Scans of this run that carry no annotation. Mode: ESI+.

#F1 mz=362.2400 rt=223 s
- dominant (over 60%): 362.2392
- minor (5 to 25%): 99.0443,138.0551,302.1491
- trace (up to 5%): 84.0447,86.0966,126.0548,136.0760,139.0585,245.1299,281.1019,299.1115,309.0968,309.1332,327.1067,327.1432,330.1445,344.1519

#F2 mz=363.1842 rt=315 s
- dominant (over 60%): 113.0598,135.0476,363.1851
- minor (5 to 25%): 161.0634
- trace (up to 5%): 75.0266

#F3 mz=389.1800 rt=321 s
- dominant (over 60%): 329.1427,357.1428,371.1523
- major (25 to 60%): 93.0699,95.0492,107.0854,109.0649,123.0804,161.0959,167.0706,171.0589,175.0755,283.1329,325.1450,336.1508,343.1595,354.1619,372.1367

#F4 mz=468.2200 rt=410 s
- dominant (over 60%): 355.1545,373.1667,401.1614,419.1751,433.1869,451.2060
- major (25 to 60%): 253.1224,281.1173,295.1330,313.1430,327.1590,341.1381,373.1273,383.1485,387.1822,391.1790,415.1723,447.3485

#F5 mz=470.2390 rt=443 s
- dominant (over 60%): 297.1483,315.1225,315.1592,325.1437,329.1381,343.1547,357.1702,361.1280,361.1651,375.1432,375.1819,393.1485,403.1368,403.1820,421.1469,421.1873,435.1603,435.2128

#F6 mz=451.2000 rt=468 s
- dominant (over 60%): 451.2015
- minor (5 to 25%): 95.0856,105.0700,107.0857,119.0855,123.0806,135.0805,159.1173,173.0952,187.1122,201.0913,215.1072,295.1341,313.1427,373.1628,419.1731,433.1845,447.3458

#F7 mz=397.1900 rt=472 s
- dominant (over 60%): 397.1859
- major (25 to 60%): 90.0551
- minor (5 to 25%): 81.0701,95.0855,107.0855,109.0650,119.0856,123.0805,171.1166,217.1228,227.1075,259.1328,287.1288,301.1448,305.1402,319.1554,347.1512,365.1576

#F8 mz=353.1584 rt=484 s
- dominant (over 60%): 353.1576
- minor (5 to 25%): 119.0857,121.1013,133.1012,145.1012,159.0809,173.1325,175.1480,187.1117,201.0908,215.1072,221.1537,229.1232,233.1168,261.1100,275.1278,303.1589,321.1337

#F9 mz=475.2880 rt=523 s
- dominant (over 60%): 475.2917
- minor (5 to 25%): 93.0701,95.0495,95.0856,105.0703,107.0860,109.0653,109.1018,119.0861,121.0654,121.1019,133.1022,135.0814,145.1024,149.0970,157.1024,199.1133,412.2755

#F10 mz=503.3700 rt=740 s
- dominant (over 60%): 185.1538,186.1572
- major (25 to 60%): 503.3689
- trace (up to 5%): 81.0702

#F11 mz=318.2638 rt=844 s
- dominant (over 60%): 113.0598
- minor (5 to 25%): 266.9311,284.9419
- trace (up to 5%): 78.9263

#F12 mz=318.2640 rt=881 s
- dominant (over 60%): 113.0598
- minor (5 to 25%): 129.0545,266.9296,284.9419

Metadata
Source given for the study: environmental samples
Instrument: Q Exactive
Preparation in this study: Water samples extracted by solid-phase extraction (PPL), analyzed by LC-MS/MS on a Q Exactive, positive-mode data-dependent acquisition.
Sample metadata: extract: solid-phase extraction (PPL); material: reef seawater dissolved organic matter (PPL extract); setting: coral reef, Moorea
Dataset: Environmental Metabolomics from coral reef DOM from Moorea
